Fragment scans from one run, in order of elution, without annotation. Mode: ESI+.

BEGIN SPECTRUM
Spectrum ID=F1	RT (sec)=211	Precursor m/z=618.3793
         #        m/z Intensität
         1    88.0752          1
         2    88.0812          1
         3    88.1131         24
         4   119.0834          1
         5   397.2133          2
         6   455.3496          1
         7   517.3707          1
         8   531.2413          1
         9   531.2643          3
        10   531.2950          1
        11   559.1608          1
        12   618.3762        100
END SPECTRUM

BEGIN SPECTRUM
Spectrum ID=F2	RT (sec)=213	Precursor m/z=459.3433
         #        m/z Intensität
         1    59.0622          3
         2    69.0509          1
         3    88.1115          3
         4   233.0080          1
         5   339.1998          1
         6   376.2383          2
         7   424.3816          3
         8   442.2152          1
         9   442.3873          2
        10   459.3463        100
END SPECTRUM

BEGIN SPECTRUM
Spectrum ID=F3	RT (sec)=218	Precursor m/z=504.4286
         #        m/z Intensität
         1    59.0652          3
         2    88.0768          2
         3    88.1122          9
         4   114.0937          2
         5   133.0674          5
         6   145.1012          4
         7   149.0208          5
         8   165.0930          6
         9   187.1462          6
        10   205.1241          5
        11   231.1256          3
        12   313.2762          7
        13   323.2297          2
        14   327.2405          2
        15   327.2917          6
        16   337.2123          6
        17   353.2091          8
        18   384.2500          4
        19   428.3644        100
        20   444.2061          3
        21   444.2761          3
        22   445.1534          3
        23   446.3755         42
        24   463.3456          4
        25   469.3535         28
        26   487.2935          8
        27   487.3455          4
END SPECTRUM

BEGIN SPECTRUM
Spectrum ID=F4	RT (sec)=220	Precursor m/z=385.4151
         #        m/z Intensität
         1    59.0654          4
         2    74.0962          2
         3    88.0782          9
         4    88.1133        100
         5   324.3297          6
         6   367.3408          7
         7   368.3279          4
         8   368.3594          4
         9   385.4147         33
END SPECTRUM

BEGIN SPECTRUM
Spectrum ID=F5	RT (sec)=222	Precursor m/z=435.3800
         #        m/z Intensität
         1    59.0619          1
         2   165.0208          2
         3   389.3662          1
         4   417.3781          5
         5   435.3782        100
END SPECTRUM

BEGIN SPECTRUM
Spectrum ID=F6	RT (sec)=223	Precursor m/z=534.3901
         #        m/z Intensität
         1    88.0807          8
         2    88.1129         45
         3   143.1567          8
         4   144.1585          2
         5   397.0361          8
         6   413.2684          8
         7   439.1299          6
         8   447.3802         11
         9   475.2730          9
        10   517.2319          5
        11   534.3827        100
END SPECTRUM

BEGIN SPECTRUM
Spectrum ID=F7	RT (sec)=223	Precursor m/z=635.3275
         #        m/z Intensität
         1   163.1111          2
         2   215.1447          1
         3   219.1732          4
         4   223.0513          1
         5   241.1925          1
         6   243.1792          1
         7   271.2061          1
         8   279.1163          3
         9   297.1246          1
        10   305.0323          1
        11   335.1789          2
        12   361.0953          2
        13   417.1554          1
        14   467.1128          1
        15   467.1422          7
        16   523.1989         12
        17   573.3535          1
        18   575.4101          1
        19   579.2640         19
        20   599.3983          1
        21   635.3286        100
END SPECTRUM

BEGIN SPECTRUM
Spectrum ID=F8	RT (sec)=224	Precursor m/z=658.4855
         #        m/z Intensität
         1   133.0622          2
         2   133.0869          2
         3   177.0902         21
         4   268.1802          1
         5   323.1734          1
         6   459.2657          3
         7   473.2521          2
         8   473.2736          1
         9   598.3956          1
        10   598.4265          9
        11   617.4311          2
        12   620.4119          1
        13   622.4609          2
        14   623.4752          1
        15   641.3513          1
        16   641.4236          2
        17   658.4869        100
END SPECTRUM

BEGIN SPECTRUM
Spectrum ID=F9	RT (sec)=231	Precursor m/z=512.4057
         #        m/z Intensität
         1    88.1146          3
         2    89.0606         11
         3   123.1203          3
         4   125.0614          3
         5   131.0680          4
         6   133.0858         27
         7   155.0713          3
         8   177.1104         13
         9   221.1409          6
        10   239.1465          4
        11   283.1763          4
        12   327.2010        100
        13   335.3325          5
        14   363.3317          3
        15   379.3563         19
        16   381.3387          2
        17   383.2310          2
        18   389.3435          3
        19   403.3546          2
        20   407.3574          5
        21   421.3673         26
        22   431.3514          3
        23   431.3673          8
        24   435.3400          4
        25   445.3767          4
        26   449.3642          9
        27   453.3763          2
        28   459.3341          5
        29   467.3576          4
        30   467.3845          8
        31   477.3503          3
        32   477.3636          4
        33   477.3826          8
        34   477.4010          3
        35   495.3531          8
        36   495.3759         40
END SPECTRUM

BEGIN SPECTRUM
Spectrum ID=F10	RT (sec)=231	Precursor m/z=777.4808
         #        m/z Intensität
         1   133.0831          2
         2   163.1092          6
         3   179.1071          7
         4   184.0689          2
         5   203.1369          2
         6   217.1615          9
         7   219.1741         45
         8   260.1669          2
         9   306.1078          2
        10   309.1862          1
        11   468.2020          3
        12   468.2247          2
        13   470.2233          3
        14   524.2727         18
        15   564.3458          3
        16   591.3752          2
        17   592.2577          2
        18   616.1848          2
        19   617.1697          3
        20   630.3027          2
        21   630.3329          2
        22   648.3314         30
        23   686.3755          5
        24   704.3848         21
        25   715.3436          3
        26   715.3964          3
        27   715.7438          3
        28   717.3586          3
        29   717.4478          2
        30   742.4509          4
        31   742.4621          2
        32   759.5064          6
        33   760.4313          3
        34   760.4996          1
        35   760.5512          6
        36   777.4792        100
END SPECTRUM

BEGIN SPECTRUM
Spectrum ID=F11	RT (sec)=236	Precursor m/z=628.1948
         #        m/z Intensität
         1    73.0487          2
         2   207.0335          5
         3   223.0628         21
         4   267.0002         16
         5   281.0502         15
         6   297.0794          7
         7   341.0175         16
         8   355.0688         78
         9   371.1006        100
        10   389.1152          3
        11   429.0863         16
        12   445.1176         27
        13   593.1558          6
        14   611.1621          5
        15   611.2949          6
        16   628.1915         80
END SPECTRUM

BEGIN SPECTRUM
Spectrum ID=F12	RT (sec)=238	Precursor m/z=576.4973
         #        m/z Intensität
         1   137.1329          2
         2   209.1528          2
         3   223.1691          2
         4   261.2203          3
         5   279.2315         58
         6   375.3297          2
         7   447.3484          5
         8   523.4510          6
         9   541.4636         12
        10   559.4714        100
        11   576.4939         91
END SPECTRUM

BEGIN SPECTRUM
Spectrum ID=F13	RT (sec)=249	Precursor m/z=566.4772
         #        m/z Intensität
         1    88.1132         18
         2   161.1317          2
         3   369.3515        100
         4   419.3496          2
         5   479.3768          7
         6   531.4731          3
END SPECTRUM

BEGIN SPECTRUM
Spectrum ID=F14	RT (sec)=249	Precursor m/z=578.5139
         #        m/z Intensität
         1   279.2305          4
         2   280.2353          7
         3   281.2382          5
         4   307.2592          2
         5   405.3693          3
         6   419.3842          3
         7   449.3609          4
         8   479.3719         12
         9   525.4636          8
        10   543.4738         23
        11   560.4678          3
        12   561.4839        100
END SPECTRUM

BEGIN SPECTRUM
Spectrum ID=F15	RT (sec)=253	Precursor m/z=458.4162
         #        m/z Intensität
         1    59.0642          2
         2    83.0886          2
         3    88.0796          4
         4    88.1138        100
         5   109.1056          6
         6   135.1178          2
         7   139.0764          3
         8   173.0403          3
         9   191.1815          6
        10   209.1190          3
        11   249.2631          4
        12   279.2548          4
        13   285.1621          3
        14   291.2265          3
        15   339.3300          2
        16   349.3174          4
        17   349.3398         11
        18   361.3225          3
        19   373.1322          4
        20   391.3264          4
        21   391.3494          5
        22   398.2887         13
        23   398.3095          4
        24   409.3082          4
        25   409.3243          5
        26   409.3582          3
        27   423.3310          8
        28   423.3498          7
        29   423.3703          4
        30   423.3901         19
        31   423.4240          6
        32   441.3349         34
        33   441.3948         21
        34   441.4106         12
        35   458.4123         90
END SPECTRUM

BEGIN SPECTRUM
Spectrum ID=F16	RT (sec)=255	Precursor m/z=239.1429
         #        m/z Intensität
         1    59.0539          5
         2    77.0409          4
         3    81.0726          1
         4    84.0832          6
         5    89.0627          1
         6    98.9765          2
         7   105.0340         18
         8   110.0226          3
         9   110.0313          1
        10   114.0318          1
        11   117.0898          1
        12   127.0486         14
        13   127.0897          3
        14   128.0353          6
        15   133.0712          1
        16   138.0544          1
        17   138.1000          1
        18   152.0698          2
        19   154.0831          5
        20   154.1006          2
        21   155.0406          3
        22   155.0524          1
        23   155.0996          1
        24   163.0749         28
        25   165.0899          2
        26   169.1025          3
        27   170.0845          4
        28   179.0719          6
        29   197.0953         22
        30   198.0036          1
        31   221.1108          3
        32   221.1568          6
        33   222.1200          2
        34   222.1471          4
        35   222.1556          3
        36   239.1400        100
END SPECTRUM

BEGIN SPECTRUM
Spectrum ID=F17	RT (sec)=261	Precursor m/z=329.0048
         #        m/z Intensität
         1    59.0643          7
         2    80.9742          3
         3    88.1120          3
         4    98.9857         85
         5   102.1264          3
         6   139.0139          3
         7   165.0372          2
         8   174.1011          2
         9   174.9913         50
        10   176.9892         18
        11   181.0456          4
        12   197.0840          7
        13   209.0905          4
        14   247.0131          3
        15   250.9998         22
        16   252.9926         24
        17   253.0072          8
        18   256.1736          3
        19   268.2609          3
        20   269.1877         23
        21   270.1413         10
        22   311.2014          3
        23   312.1856          7
        24   312.3175         15
        25   329.0051        100
END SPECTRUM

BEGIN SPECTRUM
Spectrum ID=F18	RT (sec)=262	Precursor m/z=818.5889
         #        m/z Intensität
         1   184.0728         11
         2   635.4744          1
         3   759.4351          1
         4   759.4649          1
         5   800.5792         20
         6   818.5846        100
END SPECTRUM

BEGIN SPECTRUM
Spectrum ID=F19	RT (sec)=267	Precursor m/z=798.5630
         #        m/z Intensität
         1   149.0233          2
         2   184.0727         22
         3   391.2836         14
         4   615.4864          4
         5   739.4731          6
         6   780.5485        100
         7   798.5552         99
END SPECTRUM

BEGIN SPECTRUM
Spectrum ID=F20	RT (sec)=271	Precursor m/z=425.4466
         #        m/z Intensität
         1    88.0771         11
         2    88.1131        100
         3   239.1445          2
         4   240.1508          3
         5   408.3431          2
         6   425.4426         25
END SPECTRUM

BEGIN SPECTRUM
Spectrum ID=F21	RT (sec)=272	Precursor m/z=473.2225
         #        m/z Intensität
         1   147.0200         12
         2   147.1161          4
         3   165.0311          5
         4   210.9909          3
         5   229.0019          5
         6   305.0329          6
         7   361.0965         13
         8   417.1580        100
         9   473.2205         50
END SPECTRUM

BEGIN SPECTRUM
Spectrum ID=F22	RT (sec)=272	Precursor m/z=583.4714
         #        m/z Intensität
         1   129.0549          1
         2   413.3121          1
         3   413.3293          2
         4   414.3261          3
         5   431.3373          4
         6   432.3348         12
         7   436.2898          2
         8   436.3206          1
         9   565.3774          1
        10   565.4002          1
        11   566.4146         11
        12   583.4698        100
END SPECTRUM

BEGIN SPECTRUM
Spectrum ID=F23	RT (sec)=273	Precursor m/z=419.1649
         #        m/z Intensität
         1    57.0720          2
         2    71.0876          3
         3    83.0548          1
         4    85.1019          1
         5   127.1492          2
         6   147.0226          1
         7   147.1178          4
         8   148.1248          3
         9   149.0224         16
        10   149.1236          1
        11   163.1405          1
        12   167.0371          2
        13   205.0376          1
        14   213.1632          1
        15   215.1429          1
        16   217.1496          3
        17   223.0457          2
        18   225.0552          2
        19   228.9992          1
        20   231.0092          3
        21   241.0643          1
        22   271.2093          1
        23   273.2044          2
        24   273.2151          1
        25   275.1649          4
        26   279.1143          1
        27   280.1148          2
        28   281.1202          4
        29   293.1719          5
        30   306.0342          1
        31   307.0495          1
        32   335.1734          1
        33   337.1807          8
        34   362.1239          1
        35   363.0985          7
        36   419.1658        100
END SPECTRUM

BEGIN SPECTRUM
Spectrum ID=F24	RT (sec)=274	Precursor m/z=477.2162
         #        m/z Intensität
         1   147.1168          2
         2   159.0800          4
         3   193.0414          3
         4   205.0425          2
         5   213.1623          4
         6   215.1433         13
         7   223.0524         18
         8   241.0632          2
         9   243.1748          4
        10   271.2058         22
        11   279.1143         33
        12   297.1256          2
        13   305.0344         19
        14   335.1768         61
        15   361.0963         44
        16   417.1592        100
        17   477.2166          7
END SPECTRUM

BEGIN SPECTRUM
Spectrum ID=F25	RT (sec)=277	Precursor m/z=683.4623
         #        m/z Intensität
         1    59.0625          4
         2   223.0510          2
         3   281.1162          3
         4   336.1780          4
         5   509.1937          4
         6   510.1863          9
         7   511.1927         12
         8   566.2381          6
         9   567.2540         15
        10   621.3006          8
        11   622.3124         27
        12   623.3176        100
        13   623.3677          3
        14   643.2728          3
        15   643.2990          5
        16   662.8079          4
        17   663.2623          6
        18   666.3292          3
        19   683.4641         88
END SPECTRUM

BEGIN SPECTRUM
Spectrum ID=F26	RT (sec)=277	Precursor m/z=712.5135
         #        m/z Intensität
         1    88.1139         56
         2    89.1179         18
         3   621.3126         45
         4   622.3109         22
         5   641.7820         11
         6   694.3311          8
         7   694.3552         12
         8   694.3787         16
         9   712.5029        100
END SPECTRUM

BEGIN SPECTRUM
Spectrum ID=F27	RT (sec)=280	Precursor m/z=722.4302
         #        m/z Intensität
         1   101.1083          2
         2   102.1286         21
         3   509.1831          7
         4   565.2466          5
         5   621.3082         90
         6   722.4211        100
END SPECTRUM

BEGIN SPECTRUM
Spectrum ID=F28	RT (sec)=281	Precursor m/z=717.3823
         #        m/z Intensität
         1    97.0757        100
         2   184.0716        100
         3   659.2667         22
         4   699.5529          4
END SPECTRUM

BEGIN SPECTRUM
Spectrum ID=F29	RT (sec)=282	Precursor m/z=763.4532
         #        m/z Intensität
         1   143.1174          5
         2   143.1536        100
         3   643.2877          4
         4   703.2988         18
         5   722.2568          2
         6   763.4524         39
END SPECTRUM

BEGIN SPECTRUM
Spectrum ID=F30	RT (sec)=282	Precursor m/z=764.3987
         #        m/z Intensität
         1   102.0915          2
         2   143.1538         25
         3   144.1568          7
         4   335.1769          2
         5   509.1846         11
         6   565.2475         13
         7   621.3094        100
         8   663.3208         15
         9   704.3018          7
END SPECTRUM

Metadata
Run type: pooled QC
Method: positive mode
Dataset: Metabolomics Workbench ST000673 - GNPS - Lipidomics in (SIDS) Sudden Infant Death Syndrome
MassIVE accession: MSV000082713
